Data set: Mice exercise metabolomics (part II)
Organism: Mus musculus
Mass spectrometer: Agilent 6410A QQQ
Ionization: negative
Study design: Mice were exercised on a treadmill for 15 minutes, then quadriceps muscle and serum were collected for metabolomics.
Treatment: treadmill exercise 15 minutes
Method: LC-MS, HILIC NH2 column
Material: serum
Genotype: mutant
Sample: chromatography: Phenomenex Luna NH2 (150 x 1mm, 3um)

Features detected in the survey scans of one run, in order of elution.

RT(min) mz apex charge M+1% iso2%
27.21 283.270 2.7e3 - - -
27.21 257.931 1.3e3 - - -
27.21 174.063 1.1e3 - - -
27.21 327.020 1.1e3 - - -
27.21 263.061 9.2e2 - - -
27.23 325.024 2.3e3 - - -
27.23 314.908 1.3e3 - - -
27.23 866.561 1.1e3 1 58 39
27.23 840.542 1.1e3 - - -
27.23 177.048 9.8e2 - - -
27.23 842.546 8.1e2 1 49 -
27.25 171.143 1.8e3 - - -
27.25 195.814 1.2e3 - - -
27.25 272.890 1.2e3 - - -
27.25 280.990 1.1e3 - - -
27.25 333.803 7.8e2 - - -
27.26 292.896 2.3e3 - - -
27.26 155.951 8.8e2 - - -
27.26 268.904 8.5e2 - - -
27.28 194.912 2.5e3 - - -
27.28 197.812 1.2e3 - - -
27.30 234.927 3.3e3 1 16 -
27.33 157.129 2.1e3 - - -
27.33 177.046 1.1e3 - - -
27.33 195.042 8.8e2 - - -
27.36 339.039 1.6e3 - - -
27.36 299.824 9.4e2 - - -
27.36 290.912 9.4e2 - - -
27.38 289.914 1.1e3 - - -
27.38 221.847 9.1e2 - - -
27.38 444.245 8.0e2 - - -
27.40 196.908 1.6e3 - - -
27.40 193.061 1.1e3 - - -
27.41 174.958 1.8e3 - - -
27.41 171.145 1.5e3 - - -
27.41 214.921 1.4e3 - - -
27.41 274.059 1.3e3 - - -
27.41 209.072 1.0e3 - - -
27.41 345.093 9.2e2 - - -
27.41 211.937 8.6e2 - - -
27.41 470.256 8.0e2 - - -
27.43 195.817 1.3e3 - - -
27.45 176.050 2.2e3 - - -
27.45 250.985 1.3e3 - - -
27.45 271.164 1.0e3 - - -
27.45 635.357 8.6e2 - - -
27.46 311.912 8.8e2 - - -
27.50 115.081 1.2e3 - - -
27.50 694.959 9.1e2 - - -
27.50 886.551 8.3e2 1 61 -
27.51 219.850 1.1e3 - - -
27.53 174.960 1.7e3 - - -
27.56 332.924 1.1e3 - - -
27.58 287.917 2.1e3 - - -
27.58 885.549 1.3e3 - - -
27.60 177.045 1.3e3 - - -
27.60 256.240 9.2e2 - - -
27.63 249.042 3.5e3 - - -
27.63 234.926 2.8e3 - - -
27.63 209.069 1.1e3 - - -
27.63 199.172 1.0e3 - - -
27.63 330.977 8.8e2 - - -
27.65 312.911 2.4e3 - - -
27.65 129.096 9.9e2 - - -
27.66 196.907 1.4e3 - - -
27.66 248.048 1.4e3 - - -
27.66 290.910 8.3e2 - - -
27.66 470.262 7.9e2 - - -
27.68 487.292 1.5e3 - - -
27.68 211.937 9.8e2 - - -
27.70 227.206 1.7e3 - - -
27.70 197.812 1.6e3 - - -
27.70 366.895 1.2e3 - - -
27.70 311.915 9.9e2 - - -
27.70 396.869 9.0e2 - - -
27.70 136.897 8.4e2 - - -
27.71 212.937 9.6e2 - - -
27.73 157.130 2.1e3 - - -
27.73 143.114 1.2e3 - - -
27.75 290.914 9.6e2 - - -
27.76 261.062 2.2e3 - - -
27.76 235.186 1.7e3 - - -
27.76 171.143 1.7e3 - - -
27.76 332.921 8.8e2 - - -
27.78 234.928 2.7e3 - - -
27.78 292.898 2.0e3 - - -
27.80 209.941 2.2e3 - - -
27.80 214.920 1.3e3 - - -
27.81 283.268 2.6e3 - - -
27.81 489.278 9.8e2 - - -
27.81 330.976 8.1e2 - - -
27.83 272.889 1.4e3 - - -
27.83 790.542 1.1e3 - - -
27.85 197.816 1.7e3 - - -
27.86 233.932 2.6e3 - - -
27.86 285.108 2.0e3 - - -
27.86 174.963 1.6e3 - - -
27.88 285.104 2.2e3 1 21 -
27.88 257.930 1.0e3 - - -
27.88 337.901 7.9e2 - - -
27.90 312.913 2.3e3 - - -
27.90 227.209 1.5e3 - - -
27.90 193.063 1.5e3 - - -
27.90 115.084 1.2e3 - - -
27.93 325.025 1.9e3 - - -
27.93 271.164 1.2e3 - - -
27.93 330.983 9.8e2 - - -
27.93 259.926 8.3e2 - - -
27.95 199.177 1.1e3 - - -
27.96 194.911 3.2e3 1 19 -
27.96 233.929 2.9e3 - - -
27.96 176.053 2.2e3 - - -
27.96 287.918 1.9e3 - - -
27.98 249.045 3.4e3 - - -
27.98 219.850 9.7e2 - - -
27.98 297.830 9.1e2 - - -
28.00 258.930 3.3e3 - - -
28.00 256.244 1.3e3 - - -
28.00 271.169 9.0e2 - - -
28.01 263.059 1.1e3 - - -
28.06 265.152 2.7e3 - - -
28.06 364.893 1.9e3 1 25 -
28.08 283.271 2.3e3 1 29 -
28.08 212.937 9.2e2 - - -
28.08 329.098 8.0e2 - - -
28.10 274.054 9.7e2 - - -
28.10 174.065 9.2e2 - - -
28.11 292.895 1.7e3 - - -
28.11 195.814 1.2e3 - - -
28.11 330.980 9.6e2 - - -
28.13 330.924 1.6e3 - - -
28.13 297.827 1.1e3 - - -
28.15 256.239 1.1e3 - - -
28.15 366.891 1.0e3 - - -
28.15 280.991 7.9e2 - - -
28.16 199.174 1.2e3 - - -
28.16 155.950 8.3e2 - - -
28.16 327.022 7.9e2 - - -
28.20 227.205 1.4e3 - - -
28.20 173.959 1.0e3 - - -
28.20 195.036 8.6e2 - - -
28.20 212.933 8.4e2 - - -
28.21 293.181 8.2e2 - - -
28.25 310.907 1.4e3 - - -
28.25 199.810 9.2e2 - - -
28.25 314.908 8.9e2 - - -
28.26 272.888 1.6e3 - - -
28.30 417.077 1.3e3 - - -
28.30 311.912 9.0e2 - - -
28.31 230.991 1.1e3 - - -
28.31 257.825 1.0e3 - - -
28.33 195.042 8.6e2 - - -
28.35 233.930 2.5e3 - - -
28.35 209.940 1.7e3 - - -
28.36 115.080 1.3e3 - - -
28.36 280.991 9.0e2 - - -
28.36 329.098 8.5e2 - - -
28.36 211.938 8.0e2 - - -
28.38 197.814 1.6e3 - - -
28.38 271.164 9.8e2 - - -
28.38 345.095 8.1e2 - - -
28.38 195.038 7.9e2 - - -
28.40 257.822 1.0e3 - - -
28.41 134.898 1.8e3 - - -
28.41 180.996 8.0e2 - - -
28.43 263.057 1.3e3 - - -
28.46 157.127 2.5e3 - - -
28.46 208.077 2.1e3 - - -
28.46 209.936 1.8e3 - - -
28.46 143.112 1.5e3 - - -
28.46 501.265 8.8e2 - - -
28.46 136.895 8.1e2 - - -
28.46 219.847 7.8e2 - - -
28.48 171.140 1.7e3 - - -
28.48 272.887 1.6e3 - - -
28.48 195.815 1.3e3 - - -
28.50 261.061 2.5e3 - - -
28.55 265.154 2.3e3 - - -
28.55 219.851 8.3e2 - - -
28.56 171.144 1.6e3 - - -
28.56 272.890 1.4e3 - - -
28.56 227.209 1.4e3 - - -
28.56 280.993 9.5e2 - - -
28.58 157.131 2.7e3 - - -
28.58 209.940 1.5e3 - - -
28.58 173.964 1.2e3 - - -
28.58 297.833 8.0e2 - - -
28.60 253.020 8.1e2 - - -
28.63 325.025 1.7e3 - - -
28.65 312.911 2.1e3 - - -
28.65 235.186 1.8e3 - - -
28.65 209.938 1.6e3 - - -
28.65 173.961 1.3e3 - - -
28.65 211.936 9.3e2 - - -
28.65 271.161 8.6e2 - - -
28.66 339.038 1.4e3 - - -
28.68 171.143 1.8e3 - - -
28.70 265.150 2.7e3 1 22 -
28.70 274.056 1.1e3 - - -
28.70 250.984 7.9e2 - - -
28.71 997.014 1.2e3 - - -
28.71 196.910 8.5e2 - - -
28.73 227.206 1.5e3 - - -
28.73 209.070 1.2e3 - - -
28.73 177.046 1.2e3 - - -
28.75 115.079 1.1e3 - - -
28.76 283.268 2.8e3 - - -
28.76 157.127 2.5e3 - - -
28.76 193.058 1.9e3 - - -
28.76 143.114 1.7e3 - - -
28.76 724.487 1.0e3 - - -
28.76 250.986 8.4e2 - - -
28.76 345.095 8.2e2 - - -
28.78 724.491 1.2e3 - - -
28.78 334.149 8.2e2 - - -
28.80 234.926 2.0e3 - - -
28.81 194.913 2.6e3 - - -
28.83 233.926 2.0e3 - - -
28.83 280.990 9.6e2 - - -
28.85 258.927 2.6e3 - - -
28.85 233.930 2.4e3 - - -
28.85 177.048 1.1e3 - - -
28.85 487.287 8.8e2 - - -
28.88 134.901 1.9e3 - - -
28.88 263.059 1.4e3 - - -
28.88 394.981 8.7e2 - - -
28.88 271.163 7.8e2 - - -
28.90 287.915 1.5e3 - - -
28.90 314.909 9.0e2 - - -
28.90 332.919 7.9e2 - - -
28.91 115.082 1.2e3 - - -
28.91 292.899 1.1e3 - - -
28.91 257.933 9.2e2 - - -
28.91 255.826 8.6e2 - - -
28.93 214.920 1.2e3 - - -
28.95 199.174 1.3e3 - - -
28.98 285.104 2.6e3 - - -
28.98 143.111 1.8e3 - - -
28.98 248.050 1.3e3 - - -
28.98 196.912 1.1e3 - - -
28.98 230.992 9.1e2 - - -
28.98 195.038 8.9e2 - - -
28.98 199.810 8.8e2 - - -
29.05 330.926 1.6e3 - - -
29.05 744.957 7.8e2 - - -
29.06 124.012 8.3e2 - - -
29.13 197.811 1.6e3 - - -
29.13 174.958 1.4e3 - - -
29.13 257.821 9.7e2 - - -
29.15 261.059 3.1e3 - - -
29.15 144.068 1.1e3 - - -
29.15 330.978 1.1e3 - - -
29.15 724.990 9.9e2 - - -
29.15 310.904 9.6e2 - - -
29.16 332.918 1.1e3 - - -
29.18 258.926 2.8e3 - - -
29.18 263.060 1.5e3 - - -
29.18 1040.038 1.2e3 - - -
29.18 726.499 9.3e2 - - -
29.18 185.155 7.9e2 - - -
29.20 257.928 8.4e2 - - -
29.20 230.991 8.0e2 - - -
29.21 274.056 1.3e3 - - -
29.23 208.077 1.9e3 - - -
29.23 136.940 1.5e3 - - -
29.23 292.894 1.5e3 - - -
29.25 280.990 9.6e2 - - -
29.26 176.048 2.9e3 - - -
29.30 293.179 8.1e2 - - -
29.31 214.918 9.9e2 - - -
29.31 259.926 8.2e2 - - -
29.33 364.892 1.3e3 - - -
29.33 195.041 8.4e2 - - -
29.33 271.092 8.2e2 - - -
29.35 724.485 1.3e3 - - -
29.35 196.911 1.0e3 - - -
29.35 268.904 8.1e2 - - -
29.36 194.909 3.1e3 - - -
29.36 176.052 2.4e3 - - -
29.36 997.017 8.7e2 - - -
29.36 257.931 8.1e2 - - -
29.38 230.993 8.2e2 - - -
29.41 285.106 2.4e3 - - -
29.41 725.495 1.7e3 - - -
29.41 211.936 7.9e2 - - -
29.43 235.185 1.3e3 - - -
29.43 241.221 8.3e2 - - -
29.45 258.925 2.6e3 - - -
29.46 330.922 1.5e3 - - -
29.46 199.174 1.5e3 - - -
29.46 725.999 1.2e3 - - -
29.46 256.239 1.1e3 - - -
29.46 199.807 9.7e2 - - -
29.48 208.073 2.0e3 - - -
29.48 171.142 1.9e3 - - -
29.48 287.915 1.5e3 - - -
29.48 284.269 8.9e2 - - -
29.48 257.926 8.3e2 - - -
29.50 209.938 1.7e3 - - -
29.50 124.010 1.1e3 - - -
29.51 195.815 1.5e3 - - -
29.51 248.047 1.4e3 - - -
29.51 738.499 9.5e2 2 59 -
29.51 255.824 8.2e2 - - -
29.55 257.821 8.3e2 - - -
29.56 233.045 7.8e2 - - -
29.58 261.060 3.0e3 - - -
29.60 280.989 1.2e3 - - -
29.63 265.152 2.8e3 - - -
29.63 136.894 8.0e2 - - -
29.65 394.980 7.8e2 - - -
29.66 336.902 1.7e3 - - -
29.66 292.896 1.1e3 - - -
29.66 326.032 9.9e2 - - -
29.66 180.993 9.4e2 - - -
29.66 225.086 8.1e2 - - -
29.68 196.907 1.3e3 - - -
29.68 177.044 1.1e3 - - -
29.68 129.094 8.9e2 - - -
29.70 364.894 1.1e3 - - -
29.71 258.924 2.6e3 - - -
29.73 726.499 9.3e2 - - -
29.75 339.037 1.4e3 - - -
29.75 263.057 1.3e3 - - -
29.76 176.049 2.4e3 - - -
29.76 208.074 2.0e3 - - -
29.76 174.957 1.2e3 - - -
29.78 227.205 1.8e3 - - -
29.78 230.988 9.2e2 - - -
29.83 332.920 9.4e2 - - -
29.83 209.073 8.6e2 - - -
29.88 195.036 8.3e2 - - -
29.90 235.182 1.2e3 - - -
29.90 121.032 1.1e3 - - -
29.91 157.127 2.9e3 - - -
29.91 129.095 8.2e2 - - -
29.93 130.995 7.9e2 - - -
29.95 275.110 8.0e2 - - -
29.96 248.050 1.4e3 - - -
29.96 136.942 1.3e3 - - -
29.96 174.957 9.3e2 - - -
29.96 214.921 7.8e2 - - -
29.98 345.093 9.9e2 - - -
30.01 194.911 2.9e3 - - -
30.03 208.076 2.3e3 - - -
30.03 124.014 1.0e3 - - -
30.05 250.984 9.0e2 - - -
30.06 261.060 2.9e3 - - -
30.06 327.020 8.3e2 - - -
30.08 197.811 2.0e3 - - -
30.08 115.082 1.4e3 - - -
30.10 292.894 1.1e3 - - -
30.11 329.093 8.6e2 - - -
30.13 233.929 2.0e3 - - -
30.13 209.070 1.2e3 - - -
30.15 194.909 2.7e3 - - -
30.15 195.909 8.5e2 - - -
30.16 235.185 1.2e3 - - -
30.16 241.217 8.9e2 - - -
30.16 195.035 8.6e2 - - -
30.18 234.927 1.9e3 - - -
30.18 263.060 1.4e3 - - -
30.18 724.989 7.8e2 - - -
30.20 330.976 1.3e3 - - -
30.20 326.029 1.0e3 - - -
30.20 345.089 8.8e2 - - -
30.20 316.063 8.6e2 - - -
30.20 726.507 8.2e2 - - -
30.21 195.814 1.4e3 - - -
30.23 234.924 1.8e3 - - -
30.23 330.919 1.4e3 - - -
30.23 209.935 1.2e3 - - -
30.25 197.809 1.4e3 - - -
30.25 310.905 8.0e2 - - -
30.26 177.044 1.2e3 - - -
30.26 199.171 9.8e2 - - -
30.26 284.273 7.9e2 - - -
30.28 263.055 1.3e3 - - -
30.28 196.906 8.0e2 - - -
30.30 193.058 2.2e3 - - -
30.33 263.061 1.3e3 - - -
30.33 314.909 9.3e2 - - -
30.35 208.074 2.0e3 - - -
30.35 417.076 1.7e3 - - -
30.35 234.006 1.0e3 - - -
30.38 176.049 2.7e3 - - -
30.38 230.991 9.6e2 - - -
30.40 292.897 9.4e2 - - -
30.41 336.905 1.8e3 - - -
30.43 197.812 1.8e3 - - -
30.48 115.079 1.5e3 - - -
30.50 154.950 3.1e3 - - -
30.50 312.912 1.7e3 - - -
30.50 272.884 1.2e3 - - -
30.50 180.992 8.7e2 - - -
30.51 195.813 1.3e3 - - -
30.51 173.962 9.1e2 - - -
30.51 257.929 8.3e2 - - -
30.53 171.140 1.5e3 - - -
30.55 345.091 9.7e2 - - -
